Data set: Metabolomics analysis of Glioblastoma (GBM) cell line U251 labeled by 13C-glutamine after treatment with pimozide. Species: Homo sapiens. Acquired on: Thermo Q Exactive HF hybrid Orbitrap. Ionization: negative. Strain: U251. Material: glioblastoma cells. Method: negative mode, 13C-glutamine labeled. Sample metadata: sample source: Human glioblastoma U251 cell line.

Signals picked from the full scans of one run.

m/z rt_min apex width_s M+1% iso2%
245.043 6.77 4.5e5 3 - -
315.093 6.77 3.9e5 3 - -
222.983 6.77 3.8e5 7 - -
131.035 6.77 3.2e5 5 - -
144.992 6.77 2.3e5 7 - -
187.043 6.77 3.3e5 12 - -
219.033 6.78 2.1e5 5 - -
149.045 6.78 1.7e5 4 - -
161.045 6.78 9.4e5 3 - -
119.035 6.78 8.8e5 4 - -
113.024 6.78 8.1e5 3 - -
71.014 6.78 7.2e5 6 - -
143.035 6.78 6.1e5 3 - -
309.064 6.78 4.9e5 3 16 -
293.049 6.78 4.4e5 4 12 -
155.874 6.79 2.1e5 7 - -
189.039 6.79 1.5e5 6 - -
239.077 6.79 3.7e5 3 - -
242.051 6.79 2.9e5 4 - -
149.008 6.80 1.2e6 5 - -
231.062 6.80 3.9e5 4 - -
275.053 6.80 3.7e5 4 - -
167.018 6.80 3.1e5 5 - -
347.074 6.80 2.7e5 3 - -
226.083 6.80 2.1e5 2 - -
213.017 6.80 1.6e5 4 - -
295.103 6.80 2.1e5 3 - -
69.009 6.80 2.5e5 13 - -
145.051 6.80 1.7e5 9 - -
357.103 6.80 1.3e5 3 - -
103.015 6.81 2.3e5 12 - -
272.090 6.81 5.1e5 6 10 -
269.087 6.81 1.8e5 4 - -
122.976 6.82 2.0e5 9 - -
155.002 6.82 7.9e5 11 - -
142.982 6.82 3.2e5 9 - -
68.996 6.82 2.8e5 9 - -
141.985 6.82 2.0e5 10 - -
232.924 6.82 2.7e5 6 - -
94.980 6.82 2.6e5 10 - -
174.955 6.83 2.5e5 8 - -
173.957 6.83 1.5e5 4 - -
218.963 6.84 4.5e5 4 - -
139.051 6.84 4.5e5 2 - -
154.947 6.84 2.4e5 5 - -
134.047 6.84 1.3e5 2 - -
104.954 6.85 7.5e5 14 - -
170.944 6.85 1.6e5 7 - -
254.905 6.85 2.5e5 2 - -
336.908 6.85 1.7e5 2 - -
304.033 6.85 5.5e5 1 - -
188.021 6.85 3.9e5 1 - -
283.114 6.85 2.0e5 1 - -
322.893 6.85 2.0e5 2 - -
252.947 6.85 1.6e5 1 - -
190.018 6.85 1.3e5 1 - -
349.998 6.85 9.0e5 1 7 9
212.065 6.85 8.0e5 3 - -
417.985 6.85 4.1e5 2 - -
432.001 6.85 3.1e5 2 - -
307.123 6.85 2.4e5 1 - -
485.972 6.85 2.0e5 1 - -
372.021 6.85 1.6e5 1 - -
112.052 6.85 1.5e5 1 - -
282.011 6.86 5.8e5 1 - -
365.972 6.86 5.4e5 1 - -
364.014 6.86 3.9e5 1 - -
323.118 6.86 3.1e5 1 - -
447.975 6.86 2.6e5 1 - -
297.984 6.86 2.2e5 1 - -
501.946 6.86 2.0e5 1 - -
296.026 6.86 2.0e5 1 - -
228.039 6.86 1.8e5 1 - -
233.086 6.86 1.6e5 1 - -
381.946 6.86 1.4e5 1 - -
531.936 6.86 1.4e5 1 - -
462.846 6.86 4.2e5 1 - -
433.959 6.86 4.0e5 1 - -
366.868 6.86 3.3e5 1 - -
476.863 6.86 2.5e5 1 - -
380.843 6.86 2.4e5 1 - -
394.859 6.86 2.2e5 1 - -
515.962 6.86 2.2e5 1 - -
379.988 6.86 2.1e5 1 - -
298.880 6.86 1.9e5 1 - -
449.933 6.86 1.6e5 1 - -
310.937 6.86 1.4e5 1 - -
464.845 6.86 1.4e5 1 - -
583.950 6.86 1.4e5 1 - -
432.857 6.86 1.0e6 1 - -
460.888 6.86 8.6e5 1 - -
296.882 6.86 8.0e5 1 - -
308.939 6.86 7.9e5 1 - -
500.843 6.86 7.5e5 1 - -
212.921 6.86 7.0e5 1 - -
310.897 6.86 6.1e5 1 - -
392.900 6.86 6.1e5 1 - -
156.991 6.86 5.8e5 1 - -
530.833 6.86 5.5e5 1 - -
542.890 6.86 4.7e5 1 - -
650.831 6.86 4.2e5 1 - -
598.817 6.86 4.0e5 1 - -
544.848 6.86 3.9e5 1 - -
448.871 6.86 3.7e5 1 - -
226.936 6.86 3.6e5 1 - -
516.817 6.86 3.5e5 1 - -
154.062 6.86 3.4e5 1 - -
448.830 6.86 3.3e5 1 - -
380.883 6.86 3.1e5 1 - -
612.835 6.86 3.0e5 1 - -
434.855 6.86 2.5e5 1 - -
666.801 6.86 2.4e5 1 - -
680.822 6.86 2.3e5 1 - -
474.903 6.86 2.3e5 1 - -
502.841 6.86 2.0e5 1 - -
584.802 6.86 1.9e5 1 - -
462.886 6.86 1.8e5 1 - -
636.818 6.86 1.6e5 1 - -
324.912 6.86 1.5e5 1 - -
692.882 6.86 1.5e5 1 - -
558.864 6.86 1.4e5 1 - -
528.875 6.86 1.1e6 1 7 21
526.916 6.86 9.7e5 1 - -
582.846 6.86 7.9e5 1 - -
596.861 6.86 7.8e5 1 - -
458.929 6.86 6.1e5 1 - -
664.848 6.86 4.5e5 1 - -
610.878 6.86 4.1e5 1 - -
390.942 6.86 4.0e5 1 - -
516.858 6.86 3.7e5 1 - -
224.978 6.86 3.4e5 1 - -
568.830 6.86 3.0e5 1 - -
678.866 6.86 2.8e5 1 - -
540.932 6.86 2.7e5 1 - -
584.847 6.86 2.1e5 1 - -
732.838 6.86 2.1e5 1 - -
499.988 6.86 2.0e5 2 - -
746.855 6.86 2.0e5 1 - -
598.864 6.86 1.9e5 1 - -
486.868 6.86 1.8e5 1 - -
624.894 6.86 1.8e5 1 - -
528.916 6.86 1.6e5 1 - -
718.821 6.86 1.6e5 1 - -
484.870 6.87 1.3e6 1 - -
566.873 6.87 1.2e6 1 7 17
374.968 6.87 8.8e5 1 - -
594.905 6.87 6.9e5 1 - -
648.875 6.87 6.1e5 1 - -
634.859 6.87 5.6e5 1 - -
552.856 6.87 5.2e5 1 - -
662.891 6.87 4.5e5 1 - -
306.981 6.87 2.9e5 1 - -
676.908 6.87 2.4e5 1 - -
620.845 6.87 2.1e5 1 - -
442.955 6.87 1.1e6 1 6 9
730.879 6.87 3.3e5 1 - -
524.958 6.87 2.9e5 2 - -
608.920 6.87 2.7e5 1 - -
716.864 6.87 2.6e5 1 - -
702.849 6.87 2.4e5 1 - -
604.870 6.87 2.4e5 1 - -
456.971 6.87 2.3e5 1 - -
510.943 6.87 1.2e6 1 11 9
618.887 6.87 6.6e5 1 - -
646.918 6.87 6.2e5 1 - -
592.946 6.87 3.0e5 2 - -
714.907 6.87 2.7e5 1 - -
686.875 6.87 2.1e5 1 - -
578.930 6.87 9.0e5 2 8 -
632.902 6.87 8.0e5 1 - -
536.883 6.87 6.6e5 1 - -
157.012 6.87 4.7e5 21 - -
238.931 6.87 3.9e5 2 - -
116.972 6.87 3.8e5 14 - -
660.934 6.87 3.1e5 1 - -
320.934 6.87 2.8e5 1 - -
700.890 6.87 2.5e5 1 - -
252.947 6.87 2.3e5 1 - -
306.919 6.87 2.2e5 2 - -
552.001 6.88 1.6e5 1 - -
266.036 6.88 1.3e6 4 4 -
334.024 6.88 8.3e5 4 - -
280.052 6.88 4.9e5 2 - -
348.039 6.89 4.5e5 3 - -
402.011 6.89 3.7e5 3 - -
416.027 6.89 3.5e5 2 - -
484.014 6.89 2.2e5 2 - -
469.998 6.89 1.8e5 2 - -
372.021 6.89 1.4e5 2 - -
115.920 6.90 1.7e5 2 - -
343.943 6.90 1.6e5 1 - -
259.982 6.91 1.0e6 3 - -
341.985 6.91 6.1e5 3 - -
292.001 6.91 5.3e5 3 - -
206.010 6.91 5.2e5 3 - -
306.018 6.91 3.8e5 3 - -
193.990 6.91 2.2e5 1 - -
545.946 6.91 2.0e5 1 - -
463.943 6.91 2.0e5 2 - -
491.974 6.91 1.7e5 2 - -
149.008 6.91 1.4e5 2 - -
327.969 6.91 1.0e6 3 - -
170.043 6.91 4.9e5 3 - -
273.997 6.91 4.7e5 3 - -
409.972 6.91 4.7e5 3 - -
395.956 6.91 4.6e5 3 - -
224.015 6.91 4.1e5 3 - -
374.005 6.91 3.6e5 3 - -
441.994 6.91 2.6e5 3 - -
423.988 6.91 2.0e5 1 - -
523.995 6.91 1.6e5 3 - -
103.015 6.91 1.7e5 1 - -
202.012 6.92 2.3e5 2 - -
265.047 6.92 3.1e5 2 - -
255.029 6.92 2.8e5 2 - -
229.080 6.92 2.2e5 2 - -
509.982 6.92 2.1e5 3 - -
100.933 6.92 2.1e5 3 - -
187.042 6.92 1.1e6 3 - -
259.091 6.92 7.8e5 2 - -
350.044 6.92 4.1e5 3 - -
74.025 6.92 3.8e5 3 - -
477.959 6.92 2.6e5 3 - -
323.016 6.92 2.6e5 2 - -
238.030 6.92 2.0e5 2 - -
337.031 6.92 1.8e5 2 - -
327.078 6.93 2.6e5 2 - -
337.986 6.93 2.5e5 2 - -
188.043 6.93 2.5e5 2 - -
525.974 6.93 2.2e5 2 - -
395.065 6.93 1.8e5 1 - -
352.002 6.93 1.5e5 3 - -
390.000 6.94 1.3e6 3 13 -
472.003 6.94 8.5e5 3 - -
457.988 6.94 5.4e5 3 - -
119.054 6.94 5.4e5 3 - -
486.019 6.94 4.7e5 3 - -
554.006 6.94 3.3e5 2 - -
419.990 6.94 1.9e5 2 - -
487.975 6.94 1.8e5 1 - -
201.057 6.94 1.8e5 2 - -
689.982 6.94 1.6e5 3 - -
418.031 6.94 5.6e5 3 - -
621.994 6.94 2.7e5 1 - -
405.974 6.94 1.9e5 2 - -
539.990 6.94 4.5e5 3 - -
607.976 6.94 2.3e5 2 - -
282.056 6.94 2.3e5 2 - -
500.034 6.94 1.8e5 2 - -
438.075 6.95 2.5e5 3 - -
302.100 6.95 9.0e5 3 - -
384.103 6.95 1.9e5 3 - -
452.091 6.95 1.6e5 3 - -
700.890 6.96 2.1e5 2 - -
370.088 6.96 4.2e5 3 - -
752.904 6.98 3.0e5 3 - -
272.960 6.98 6.8e5 2 - -
264.994 6.98 1.5e5 1 - -
340.947 6.98 4.2e5 2 - -
354.963 6.98 1.8e5 1 - -
250.978 6.99 4.6e5 2 - -
197.006 6.99 2.2e5 1 - -
195.038 6.99 1.9e5 2 - -
408.934 6.99 1.8e5 1 - -
204.973 6.99 1.8e5 1 - -
379.013 7.00 2.1e5 1 - -
108.012 7.00 2.8e5 2 - -
432.029 7.01 3.3e5 3 - -
176.000 7.01 4.8e5 3 - -
514.033 7.01 1.7e5 2 - -
649.005 7.01 5.5e5 3 - -
552.984 7.01 5.0e5 3 - -
364.042 7.01 3.8e5 3 - -
146.059 7.01 2.1e5 4 - -
582.974 7.01 1.9e5 2 - -
313.112 7.01 6.8e5 2 - -
195.051 7.01 4.1e5 2 - -
364.997 7.01 3.4e5 2 - -
449.087 7.01 3.1e5 2 - -
702.976 7.01 2.8e5 3 - -
447.000 7.01 2.1e5 2 - -
463.103 7.01 2.0e5 2 - -
486.000 7.01 2.0e5 1 - -
128.035 7.02 7.2e5 3 - -
531.089 7.02 2.0e5 2 - -
297.010 7.02 1.9e5 2 - -
459.057 7.02 2.4e5 2 - -
484.998 7.02 1.1e6 3 - -
445.042 7.02 1.1e6 4 9 -
513.029 7.02 1.1e6 3 - -
567.001 7.02 1.0e6 3 - -
581.017 7.02 8.4e5 3 - -
377.055 7.02 7.7e5 3 - -
282.040 7.02 7.4e5 3 - -
634.989 7.02 5.4e5 3 - -
350.027 7.02 5.3e5 3 - -
381.100 7.02 4.9e5 2 - -
663.021 7.02 4.1e5 1 - -
595.032 7.02 3.8e5 3 - -
716.992 7.02 3.6e5 3 - -
527.044 7.02 3.6e5 3 - -
731.008 7.02 3.0e5 3 - -
228.068 7.02 2.9e5 2 - -
514.987 7.02 2.2e5 2 - -
517.074 7.02 2.0e5 1 - -
309.067 7.03 4.5e5 3 - -
620.973 7.03 2.4e5 3 - -
432.984 7.03 2.3e5 3 - -
229.023 7.03 2.2e5 2 - -
182.977 7.03 3.3e5 11 - -
500.016 7.03 3.1e5 1 - -
223.020 7.06 4.3e5 16 - -
468.941 7.06 3.1e5 6 - -
109.986 7.06 3.2e5 15 - -
848.924 7.06 2.5e5 2 - -
210.007 7.06 2.5e5 3 - -
699.934 7.06 2.3e5 2 - -
113.981 7.07 7.8e5 22 - -
588.896 7.07 6.1e5 10 - -
250.964 7.07 5.6e5 17 - -
590.987 7.07 4.9e5 11 - -
794.953 7.07 2.0e5 2 - -
712.948 7.07 7.3e5 8 15 -
646.917 7.07 4.6e5 11 - -
61.988 7.07 3.8e5 14 - -
523.000 7.07 3.7e5 9 - -
564.960 7.07 2.0e5 6 - -
440.997 7.07 1.2e6 14 - -
698.932 7.07 1.1e6 8 - -
684.916 7.07 1.1e6 8 11 -
277.995 7.07 7.4e5 18 - -
373.010 7.07 6.0e5 14 - -
658.975 7.07 5.7e5 9 - -
670.899 7.07 5.6e5 7 - -
752.904 7.07 4.9e5 5 - -
632.901 7.07 4.4e5 12 - -
414.971 7.07 3.5e5 10 - -
618.886 7.07 3.3e5 10 - -
726.963 7.07 3.2e5 4 - -
714.904 7.07 2.5e5 2 - -
820.891 7.07 2.1e5 1 - -
766.919 7.07 5.3e5 6 - -
536.883 7.07 2.5e5 2 - -
131.046 7.07 2.1e5 3 - -
725.917 7.08 1.9e5 3 - -
400.955 7.08 4.3e5 16 - -
84.991 7.08 3.1e5 7 - -
592.945 7.08 2.6e5 3 - -
660.933 7.08 2.0e5 2 - -
199.033 7.08 2.6e5 2 - -
245.043 7.08 1.1e6 3 - -
313.030 7.08 5.6e5 2 - -
381.017 7.09 2.7e5 2 - -
732.925 7.09 1.8e5 3 - -
129.005 7.09 6.8e5 22 - -
176.056 7.09 2.1e5 3 - -
318.018 7.10 3.0e5 1 - -
738.887 7.10 2.3e5 5 - -
280.988 7.10 2.1e5 3 - -
442.000 7.10 1.7e5 1 - -
413.969 7.10 1.2e6 16 - -
160.061 7.10 8.3e5 2 - -
182.043 7.10 6.4e5 2 - -
250.030 7.10 6.2e5 2 - -
780.934 7.10 3.9e5 6 - -
794.951 7.10 1.9e5 2 - -
834.904 7.11 2.3e5 1 - -
455.013 7.11 1.8e5 1 - -
672.991 7.11 1.7e5 2 - -
152.992 7.12 2.3e5 2 - -
386.939 7.12 2.0e5 3 - -
127.997 7.12 1.3e5 12 - -
213.077 7.13 1.6e5 1 - -
142.020 7.13 3.9e5 15 - -
500.029 7.13 4.0e5 2 - -
209.998 7.13 1.8e5 2 - -
142.012 7.13 1.2e6 3 - -
410.061 7.13 9.8e5 3 - -
554.002 7.13 5.7e5 3 - -
359.996 7.13 4.8e5 10 - -
464.032 7.14 1.3e6 2 16 -
350.040 7.14 5.3e5 3 - -
478.048 7.14 2.9e5 2 - -
532.019 7.14 2.9e5 2 - -
374.968 7.14 2.6e5 7 - -
636.005 7.14 2.2e5 1 - -
74.025 7.14 4.2e5 3 - -
621.989 7.14 2.4e5 2 - -
509.984 7.14 3.8e5 4 - -
412.018 7.14 2.5e5 1 - -
487.017 7.14 2.1e5 2 - -
727.959 7.14 2.0e5 1 - -
427.983 7.15 6.7e5 10 - -
563.958 7.15 5.9e5 10 - -
631.946 7.15 4.2e5 5 - -
659.973 7.15 2.1e5 2 - -
645.960 7.15 3.8e5 4 - -
568.017 7.15 3.3e5 2 - -
441.995 7.15 2.6e5 3 - -
713.945 7.15 2.5e5 1 - -
